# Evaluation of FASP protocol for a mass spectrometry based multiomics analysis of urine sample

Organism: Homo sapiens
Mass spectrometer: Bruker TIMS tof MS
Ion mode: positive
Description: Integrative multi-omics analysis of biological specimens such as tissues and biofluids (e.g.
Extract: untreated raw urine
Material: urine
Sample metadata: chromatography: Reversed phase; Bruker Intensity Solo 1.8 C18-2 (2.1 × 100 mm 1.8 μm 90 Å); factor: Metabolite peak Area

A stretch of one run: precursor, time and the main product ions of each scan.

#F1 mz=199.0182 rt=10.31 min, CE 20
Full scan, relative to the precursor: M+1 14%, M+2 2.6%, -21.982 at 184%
m/z | Relative intensity
----- | -----
181.855 | 14
161.102 | 14
152.056 | 14
129.116 | 14
116.055 | 100
103.931 | 14
81.025 | 14
55.052 | 56

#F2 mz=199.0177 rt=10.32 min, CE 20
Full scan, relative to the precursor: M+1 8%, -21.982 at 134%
m/z | Relative intensity
----- | -----
195.776 | 14
165.066 | 58
141.070 | 67
111.859 | 14
91.859 | 14
89.926 | 14
43.054 | 100

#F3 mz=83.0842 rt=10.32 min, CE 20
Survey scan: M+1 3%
m/z | Relative intensity
----- | -----
71.406 | 23
66.356 | 23
65.602 | 23
65.409 | 23
61.691 | 23
55.341 | 23
53.718 | 23
45.661 | 23
43.238 | 23
40.918 | 23
40.692 | 100

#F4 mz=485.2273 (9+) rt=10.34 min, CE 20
m/z | Relative intensity
----- | -----
487.220 | 36
485.228 | 24
469.214 | 17
335.260 | 21
312.198 | 16
309.198 | 96
293.209 | 19
293.061 | 15
274.138 | 15
259.233 | 17
257.220 | 25
226.164 | 20
224.358 | 16
219.030 | 14
217.024 | 14
209.107 | 20
199.160 | 18
197.096 | 14
183.114 | 25
179.070 | 17
177.160 | 20
164.112 | 16
159.026 | 19
119.081 | 17
83.085 | 19
69.069 | 32
45.033 | 100
41.038 | 24

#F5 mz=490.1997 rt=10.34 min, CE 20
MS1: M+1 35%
m/z | Relative intensity
----- | -----
447.263 | 34
353.283 | 35
314.220 | 36
314.170 | 100
287.079 | 37
266.113 | 41
253.192 | 35
237.146 | 39
235.164 | 39
229.082 | 39
217.155 | 50
209.150 | 32
199.018 | 64
175.144 | 62
169.065 | 53
164.104 | 32
163.147 | 37
146.099 | 43
145.100 | 34
143.085 | 34
141.015 | 39
139.109 | 34
112.074 | 69
84.042 | 48
61.037 | 72
55.017 | 38
45.968 | 50
41.039 | 39

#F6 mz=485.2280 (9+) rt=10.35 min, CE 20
m/z | Relative intensity
----- | -----
487.223 | 51
485.226 | 33
359.203 | 17
335.199 | 12
311.193 | 23
311.155 | 14
309.199 | 100
275.194 | 14
271.152 | 12
269.088 | 15
261.531 | 16
255.209 | 15
247.202 | 14
200.024 | 16
199.034 | 12
199.020 | 15
193.011 | 15
165.088 | 16
162.995 | 12
160.118 | 12
145.100 | 11
141.017 | 12
135.115 | 32
133.082 | 14
95.084 | 11
87.040 | 18
45.033 | 43
43.054 | 20

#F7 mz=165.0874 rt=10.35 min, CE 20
m/z | Relative intensity
----- | -----
150.988 | 17
149.093 | 91
137.064 | 17
127.059 | 17
120.080 | 48
101.883 | 17
65.038 | 76
48.988 | 17
44.007 | 17
43.054 | 100

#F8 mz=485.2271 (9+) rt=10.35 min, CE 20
m/z | Relative intensity
----- | -----
672.358 | 7
487.305 | 7
487.225 | 40
485.232 | 26
359.115 | 7
312.199 | 8
311.201 | 8
310.200 | 9
309.199 | 100
309.160 | 8
304.086 | 7
271.203 | 7
267.053 | 7
257.222 | 9
255.204 | 8
249.073 | 9
247.203 | 11
198.099 | 8
195.111 | 8
175.144 | 7
162.112 | 17
161.124 | 8
151.144 | 7
109.101 | 9
85.100 | 8
73.026 | 10
60.079 | 8
45.033 | 20

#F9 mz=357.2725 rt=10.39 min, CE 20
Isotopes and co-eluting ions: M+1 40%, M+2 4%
m/z | Relative intensity
----- | -----
357.273 | 100
339.261 | 19
301.211 | 16
277.040 | 15
247.167 | 15
237.220 | 15
237.159 | 18
221.149 | 28
201.162 | 20
195.133 | 16
181.118 | 14
175.147 | 31
169.099 | 20
167.101 | 14
161.129 | 31
147.117 | 27
135.077 | 17
133.097 | 26
119.082 | 14
109.100 | 21
107.083 | 16
105.068 | 33
100.020 | 14
95.084 | 19
81.069 | 33
55.054 | 31
55.020 | 24
53.039 | 18

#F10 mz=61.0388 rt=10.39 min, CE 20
m/z | Relative intensity
----- | -----
44.140 | 100

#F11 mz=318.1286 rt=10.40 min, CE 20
m/z | Relative intensity
----- | -----
302.177 | 5
283.166 | 5
229.078 | 7
202.053 | 13
201.052 | 100
187.141 | 5
185.104 | 6
173.136 | 7
171.041 | 18
166.263 | 5
165.087 | 8
163.145 | 6
163.074 | 8
157.097 | 7
144.049 | 6
143.047 | 12
140.961 | 6
121.099 | 6
117.066 | 6
116.960 | 7
115.053 | 48
105.068 | 5
60.043 | 6
59.048 | 5
57.032 | 10
55.053 | 28
43.053 | 5
43.017 | 6

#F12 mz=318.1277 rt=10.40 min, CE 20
m/z | Relative intensity
----- | -----
302.177 | 11
255.205 | 9
239.140 | 9
237.048 | 9
229.717 | 9
212.116 | 9
202.052 | 19
201.051 | 94
190.092 | 13
185.106 | 9
143.049 | 13
131.084 | 9
124.037 | 10
118.029 | 9
115.052 | 100
109.105 | 9
105.067 | 10
85.100 | 15
84.042 | 10
83.083 | 11
76.020 | 18
69.070 | 16
61.038 | 11
61.009 | 11
57.069 | 8
55.054 | 27
43.054 | 15
41.037 | 9

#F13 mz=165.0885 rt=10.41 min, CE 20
m/z | Relative intensity
----- | -----
138.203 | 11
132.383 | 11
129.025 | 11
123.873 | 11
123.859 | 11
122.071 | 100
109.099 | 47
97.189 | 11
85.991 | 11
65.712 | 11
65.164 | 13
65.019 | 16
62.334 | 11
53.001 | 58
52.533 | 11
48.228 | 11

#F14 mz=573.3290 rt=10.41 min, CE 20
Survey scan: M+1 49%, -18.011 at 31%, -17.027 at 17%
m/z | Relative intensity
----- | -----
477.278 | 5
459.262 | 5
433.251 | 10
409.089 | 4
319.262 | 5
301.246 | 18
284.240 | 4
283.236 | 18
258.225 | 37
257.221 | 100
197.077 | 10
175.145 | 8
161.128 | 7
149.131 | 11
147.114 | 8
141.015 | 6
135.114 | 7
61.038 | 15

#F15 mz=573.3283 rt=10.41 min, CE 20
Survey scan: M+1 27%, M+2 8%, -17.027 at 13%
m/z | Relative intensity
----- | -----
477.279 | 7
451.259 | 5
434.252 | 4
433.252 | 8
301.248 | 15
283.236 | 23
259.229 | 5
258.226 | 16
257.222 | 100
215.177 | 5
189.158 | 5
161.131 | 12
149.131 | 7
147.114 | 11
135.114 | 8
85.064 | 4
67.051 | 4
45.032 | 8

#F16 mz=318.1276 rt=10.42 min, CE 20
m/z | Relative intensity
----- | -----
299.124 | 14
248.129 | 9
201.051 | 100
200.119 | 9
185.123 | 11
173.059 | 10
171.115 | 8
171.042 | 19
165.086 | 15
152.081 | 11
143.049 | 10
137.093 | 13
115.053 | 40
104.073 | 9
103.051 | 9
97.100 | 9
86.096 | 11
84.042 | 11
77.037 | 9
71.085 | 11
71.046 | 9
58.994 | 11
55.053 | 24
53.038 | 9
53.001 | 8
46.065 | 8
43.053 | 10
40.026 | 11

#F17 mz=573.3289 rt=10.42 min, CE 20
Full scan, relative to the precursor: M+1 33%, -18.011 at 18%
m/z | Relative intensity
----- | -----
433.253 | 8
301.248 | 11
283.238 | 12
275.233 | 5
258.226 | 29
257.223 | 100
197.076 | 7
187.146 | 5
177.037 | 4
175.145 | 6
159.029 | 5
149.131 | 11
147.115 | 8
61.039 | 14

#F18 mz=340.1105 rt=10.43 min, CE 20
m/z | Relative intensity
----- | -----
340.111 | 100
325.007 | 28
323.211 | 29
303.123 | 33
281.221 | 59
275.157 | 41
266.848 | 20
259.160 | 21
255.150 | 46
251.177 | 33
250.616 | 62
225.155 | 41
213.161 | 30
193.083 | 56
189.079 | 55
183.114 | 48
151.075 | 39
133.062 | 62
129.069 | 52
68.055 | 56
61.042 | 34
58.067 | 87

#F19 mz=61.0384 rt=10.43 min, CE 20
m/z | Relative intensity
----- | -----
55.464 | 100
54.641 | 100
44.151 | 100
41.309 | 100

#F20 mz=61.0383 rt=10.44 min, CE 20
m/z | Relative intensity
----- | -----
56.185 | 100
53.893 | 100
48.120 | 100
46.424 | 100

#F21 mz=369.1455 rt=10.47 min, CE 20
m/z | Relative intensity
----- | -----
333.162 | 31
311.244 | 28
305.163 | 20
301.109 | 22
284.122 | 35
263.063 | 18
199.018 | 22
193.114 | 24
192.962 | 27
159.044 | 24
139.072 | 32
130.065 | 34
107.084 | 21
105.070 | 36
103.052 | 29
95.083 | 34
93.069 | 36
82.905 | 7
81.068 | 46
61.039 | 100
55.053 | 38
45.032 | 29
43.017 | 24

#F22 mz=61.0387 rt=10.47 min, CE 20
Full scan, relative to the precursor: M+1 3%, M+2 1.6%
m/z | Relative intensity
----- | -----
52.665 | 100
45.303 | 100
43.007 | 100

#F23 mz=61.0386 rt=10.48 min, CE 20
m/z | Relative intensity
----- | -----
50.230 | 100

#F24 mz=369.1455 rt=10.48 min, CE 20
m/z | Relative intensity
----- | -----
350.202 | 34
325.228 | 34
322.195 | 21
315.199 | 45
306.173 | 49
263.691 | 10
250.962 | 42
233.148 | 27
213.124 | 40
209.111 | 22
193.124 | 41
189.158 | 26
165.088 | 41
163.023 | 26
149.020 | 55
139.050 | 48
130.998 | 33
129.051 | 29
105.064 | 12
61.039 | 100
57.033 | 42
55.053 | 48

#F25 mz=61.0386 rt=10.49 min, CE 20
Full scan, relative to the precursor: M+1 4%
m/z | Relative intensity
----- | -----
53.010 | 100
42.635 | 100

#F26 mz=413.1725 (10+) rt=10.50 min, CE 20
m/z | Relative intensity
----- | -----
415.203 | 39
413.171 | 91
352.063 | 47
340.267 | 42
321.250 | 41
297.146 | 38
237.178 | 38
237.143 | 100
229.153 | 59
220.134 | 43
201.126 | 42
199.147 | 54
195.134 | 91
190.083 | 49
181.042 | 44
175.142 | 49
159.114 | 98
134.068 | 46
133.099 | 90
131.082 | 74
109.064 | 39
85.097 | 42
74.031 | 44
57.068 | 87
55.057 | 46
45.033 | 52
43.053 | 59
41.039 | 78

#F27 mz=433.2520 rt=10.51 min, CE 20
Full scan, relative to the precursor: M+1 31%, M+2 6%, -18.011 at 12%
m/z | Relative intensity
----- | -----
433.253 | 66
398.251 | 60
391.083 | 54
283.257 | 82
261.157 | 52
258.227 | 62
255.207 | 84
248.146 | 59
239.230 | 62
221.189 | 55
207.170 | 48
207.038 | 51
199.146 | 60
187.148 | 49
184.073 | 59
175.143 | 100
165.088 | 83
163.145 | 76
162.132 | 51
159.117 | 60
147.079 | 65
133.098 | 60
117.070 | 66
97.025 | 79
95.012 | 54
55.053 | 72
45.032 | 65
41.038 | 70

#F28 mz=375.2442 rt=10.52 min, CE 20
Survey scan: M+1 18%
m/z | Relative intensity
----- | -----
375.246 | 100
359.209 | 7
357.274 | 14
313.170 | 9
308.160 | 11
273.177 | 9
266.973 | 9
266.144 | 9
265.083 | 7
261.216 | 9
247.166 | 10
240.225 | 7
239.078 | 11
231.209 | 14
204.103 | 11
199.076 | 8
186.104 | 7
180.100 | 9
171.103 | 9
167.105 | 13
166.060 | 9
139.073 | 10
112.044 | 10
67.054 | 13
61.039 | 12
55.015 | 10
53.038 | 12
41.038 | 12

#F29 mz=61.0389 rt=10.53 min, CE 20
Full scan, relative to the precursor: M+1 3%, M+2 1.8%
m/z | Relative intensity
----- | -----
58.800 | 100
54.087 | 100
40.114 | 100

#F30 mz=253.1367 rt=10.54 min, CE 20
m/z | Relative intensity
----- | -----
213.097 | 36
210.115 | 33
197.157 | 97
197.127 | 83
194.619 | 56
189.157 | 46
189.124 | 87
184.073 | 34
178.119 | 51
161.900 | 14
155.078 | 56
148.045 | 71
147.115 | 33
145.096 | 99
142.077 | 57
129.068 | 60
93.069 | 89
81.068 | 100
67.054 | 79
57.032 | 63
55.053 | 34
43.017 | 60
41.039 | 60

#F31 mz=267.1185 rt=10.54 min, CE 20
m/z | Relative intensity
----- | -----
249.103 | 15
248.171 | 20
225.126 | 16
222.146 | 27
221.891 | 19
213.946 | 24
208.101 | 29
207.095 | 100
204.088 | 25
175.109 | 62
165.056 | 25
147.076 | 19
147.038 | 26
124.083 | 33
115.023 | 24
107.160 | 37
106.648 | 20
99.079 | 39
99.044 | 36
79.053 | 29
61.038 | 22
57.072 | 10
55.022 | 45
45.032 | 31
44.058 | 38

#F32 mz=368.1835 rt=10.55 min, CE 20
m/z | Relative intensity
----- | -----
333.075 | 33
332.052 | 29
330.147 | 43
287.267 | 35
221.093 | 35
212.150 | 28
199.019 | 36
195.117 | 39
193.117 | 39
178.158 | 34
160.057 | 28
157.064 | 33
149.131 | 34
147.114 | 27
145.098 | 27
126.019 | 60
123.137 | 34
97.062 | 37
95.084 | 83
85.027 | 67
69.069 | 37
67.054 | 36
61.040 | 65
60.082 | 29
57.068 | 56
57.033 | 100
55.054 | 86
44.048 | 30

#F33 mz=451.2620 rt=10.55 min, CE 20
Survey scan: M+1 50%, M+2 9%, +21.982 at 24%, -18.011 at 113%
m/z | Relative intensity
----- | -----
414.296 | 57
404.183 | 42
293.168 | 22
290.069 | 44
285.215 | 15
278.169 | 41
277.136 | 100
275.153 | 95
273.219 | 24
273.135 | 38
264.153 | 36
257.222 | 78
241.135 | 20
222.183 | 22
199.162 | 28
171.013 | 10
152.023 | 38
150.089 | 25
148.038 | 47
147.114 | 10
137.132 | 47
135.115 | 49
113.022 | 38
108.079 | 37
63.079 | 9
55.026 | 12
55.017 | 52
46.986 | 47

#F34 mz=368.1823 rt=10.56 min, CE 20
m/z | Relative intensity
----- | -----
337.243 | 35
323.185 | 53
321.069 | 40
308.161 | 52
288.177 | 33
262.146 | 42
213.159 | 32
181.009 | 47
180.098 | 39
165.118 | 47
144.962 | 36
144.100 | 36
139.056 | 41
123.040 | 32
121.102 | 41
115.038 | 32
112.037 | 59
106.075 | 50
85.026 | 36
83.082 | 36
70.062 | 34
69.067 | 100
61.082 | 41
61.040 | 70
60.992 | 35
60.079 | 37
57.070 | 60
45.033 | 50

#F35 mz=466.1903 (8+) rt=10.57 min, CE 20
m/z | Relative intensity
----- | -----
466.190 | 100
430.284 | 30
413.282 | 24
405.321 | 20
390.144 | 20
363.165 | 21
337.247 | 34
305.163 | 22
303.184 | 21
289.171 | 27
277.186 | 39
275.103 | 26
271.193 | 22
265.188 | 21
259.102 | 23
258.227 | 21
253.212 | 21
232.167 | 21
227.088 | 22
209.076 | 22
199.084 | 25
197.107 | 29
183.097 | 23
174.953 | 22
161.131 | 39
121.061 | 28
114.062 | 22
109.099 | 21

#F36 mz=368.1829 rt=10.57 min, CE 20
m/z | Relative intensity
----- | -----
359.699 | 16
334.129 | 16
322.178 | 20
308.164 | 25
267.083 | 16
264.902 | 16
189.159 | 25
184.038 | 22
163.141 | 31
161.060 | 17
155.014 | 15
123.116 | 21
103.051 | 18
98.059 | 20
92.057 | 16
85.026 | 58
81.032 | 20
67.052 | 34
61.040 | 100
60.080 | 45
58.036 | 18
57.032 | 22
55.052 | 30
46.066 | 18
45.035 | 23
45.030 | 18
44.977 | 16
44.049 | 18

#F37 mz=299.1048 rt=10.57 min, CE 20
m/z | Relative intensity
----- | -----
299.108 | 23
281.225 | 25
245.097 | 31
221.223 | 23
173.128 | 12
158.088 | 42
149.130 | 34
146.082 | 30
145.098 | 25
135.114 | 54
132.100 | 25
130.046 | 100
129.062 | 34
119.047 | 33
101.068 | 26
89.061 | 71
84.042 | 90
72.044 | 25
59.050 | 49
44.049 | 45
44.012 | 45
41.037 | 33

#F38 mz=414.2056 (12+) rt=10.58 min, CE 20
m/z | Relative intensity
----- | -----
795.873 | 7
416.197 | 24
398.196 | 6
321.250 | 5
302.144 | 6
265.265 | 5
238.176 | 100
219.143 | 5
180.075 | 8
179.139 | 25
159.115 | 7
150.091 | 6
147.081 | 6
124.072 | 7
121.063 | 6
118.070 | 6
110.592 | 7
105.067 | 7
97.063 | 7
86.096 | 7
85.028 | 8
69.066 | 11
61.040 | 9
55.053 | 6
55.017 | 8
53.038 | 13
45.032 | 8
43.058 | 6

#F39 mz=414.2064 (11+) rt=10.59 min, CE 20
m/z | Relative intensity
----- | -----
416.197 | 5
239.180 | 13
238.176 | 100
237.146 | 5
168.084 | 4
139.062 | 6
137.081 | 4
123.065 | 12
122.058 | 8
57.069 | 8
53.043 | 4
53.037 | 9

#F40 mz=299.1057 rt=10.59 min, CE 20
m/z | Relative intensity
----- | -----
299.108 | 44
263.142 | 23
257.161 | 23
255.210 | 24
213.160 | 46
213.111 | 14
209.053 | 18
187.035 | 17
179.030 | 18
175.148 | 19
153.123 | 6
139.108 | 24
133.062 | 17
130.048 | 18
129.065 | 20
121.491 | 5
121.062 | 30
119.951 | 21
116.059 | 20
108.051 | 30
95.083 | 35
91.052 | 16
86.096 | 29
84.042 | 15
69.069 | 100
55.055 | 24
51.022 | 26
41.039 | 40

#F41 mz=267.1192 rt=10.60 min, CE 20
m/z | Relative intensity
----- | -----
257.432 | 9
249.109 | 59
225.111 | 8
209.114 | 35
208.106 | 28
207.092 | 68
205.120 | 70
186.044 | 34
165.292 | 8
153.096 | 8
138.076 | 43
131.084 | 28
120.784 | 21
100.297 | 8
99.079 | 27
87.043 | 44
76.182 | 8
69.069 | 44
67.055 | 34
64.245 | 8
62.757 | 8
55.053 | 83
55.019 | 29
45.033 | 100

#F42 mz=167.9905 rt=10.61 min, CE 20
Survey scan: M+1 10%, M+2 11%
m/z | Relative intensity
----- | -----
167.990 | 100
136.041 | 8
136.018 | 15
135.013 | 15
124.946 | 4
109.008 | 12
106.994 | 9
92.050 | 7
81.986 | 8
70.979 | 7
68.978 | 9
66.045 | 5
65.037 | 69
63.024 | 7
57.989 | 5
53.038 | 25
53.001 | 7
51.022 | 21
50.015 | 8

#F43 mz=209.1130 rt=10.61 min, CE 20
m/z | Relative intensity
----- | -----
209.115 | 33
169.098 | 28
167.994 | 36
153.052 | 86
139.037 | 40
121.062 | 52
81.071 | 82
63.888 | 11
57.066 | 86
55.052 | 28
51.132 | 10
49.837 | 10
49.200 | 10
45.033 | 77
43.017 | 40
41.039 | 100

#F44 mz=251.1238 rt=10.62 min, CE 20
m/z | Relative intensity
----- | -----
234.188 | 5
210.117 | 7
209.114 | 100
207.099 | 4
205.154 | 4
205.122 | 4
195.135 | 5
191.103 | 5
190.984 | 5
157.098 | 5
153.051 | 20
145.066 | 6
139.037 | 9
135.111 | 6
135.040 | 5
131.082 | 6
57.072 | 5
55.053 | 6
55.018 | 5
53.038 | 4
43.053 | 5
43.017 | 15
41.038 | 12

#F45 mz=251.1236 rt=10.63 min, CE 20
m/z | Relative intensity
----- | -----
209.114 | 100
154.057 | 4
153.053 | 7
139.037 | 6
135.041 | 8
79.054 | 8
65.038 | 6
57.085 | 4
57.070 | 4
51.022 | 6
43.017 | 8
41.038 | 16

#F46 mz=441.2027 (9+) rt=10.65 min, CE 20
m/z | Relative intensity
----- | -----
443.252 | 12
441.202 | 40
326.135 | 12
271.183 | 11
271.150 | 17
265.174 | 100
265.132 | 10
265.065 | 13
251.124 | 12
247.166 | 13
247.151 | 10
219.136 | 17
219.007 | 16
218.033 | 10
199.015 | 14
196.021 | 10
191.103 | 11
165.089 | 27
162.944 | 11
161.018 | 12
135.009 | 18
134.066 | 14
107.084 | 16
103.051 | 17
89.057 | 25
45.032 | 35
40.961 | 14
40.025 | 18

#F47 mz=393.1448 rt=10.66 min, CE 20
m/z | Relative intensity
----- | -----
377.064 | 30
376.207 | 31
334.230 | 23
315.122 | 18
301.175 | 21
264.261 | 72
239.031 | 28
237.152 | 22
235.125 | 12
218.119 | 18
211.032 | 14
205.122 | 19
191.140 | 13
190.979 | 29
184.070 | 19
179.142 | 15
172.097 | 27
169.059 | 12
165.088 | 24
130.130 | 28
95.010 | 33
86.096 | 26
71.085 | 41
67.053 | 32
62.059 | 33
61.038 | 100
45.031 | 24
43.053 | 34

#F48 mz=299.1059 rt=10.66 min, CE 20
m/z | Relative intensity
----- | -----
299.106 | 100
283.167 | 42
225.862 | 55
225.051 | 50
213.161 | 27
211.057 | 38
208.168 | 29
205.196 | 41
170.536 | 42
161.058 | 65
158.101 | 38
154.078 | 36
149.056 | 35
147.074 | 69
131.079 | 49
130.057 | 32
107.045 | 36
84.045 | 49
83.085 | 47
70.073 | 45
67.053 | 79
57.068 | 82
57.052 | 45
54.042 | 48
53.037 | 44
53.002 | 56
43.018 | 84
41.037 | 43

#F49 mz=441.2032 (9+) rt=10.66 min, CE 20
m/z | Relative intensity
----- | -----
423.195 | 14
352.111 | 18
315.171 | 21
277.260 | 21
267.191 | 20
266.176 | 63
265.174 | 100
253.157 | 16
251.125 | 16
227.124 | 20
175.074 | 24
165.086 | 20
158.102 | 14
144.040 | 18
133.083 | 36
119.083 | 18
89.058 | 32
79.053 | 16
72.084 | 21
71.082 | 24
67.051 | 22
58.063 | 15
57.293 | 16
57.071 | 15
53.038 | 15
46.065 | 19
45.032 | 56
43.054 | 16

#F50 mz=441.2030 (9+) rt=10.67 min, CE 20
m/z | Relative intensity
----- | -----
444.247 | 13
443.171 | 13
441.203 | 39
420.741 | 14
381.304 | 14
265.174 | 100
264.163 | 14
263.164 | 19
248.185 | 13
248.164 | 16
227.137 | 19
219.059 | 17
209.117 | 12
201.159 | 18
179.104 | 14
165.090 | 22
159.026 | 15
158.058 | 21
150.061 | 22
137.094 | 15
134.104 | 16
119.796 | 21
119.085 | 15
102.060 | 13
97.063 | 26
59.048 | 18
57.069 | 14
45.033 | 65

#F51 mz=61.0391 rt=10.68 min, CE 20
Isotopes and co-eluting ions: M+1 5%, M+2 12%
m/z | Relative intensity
----- | -----
45.389 | 100
41.875 | 100
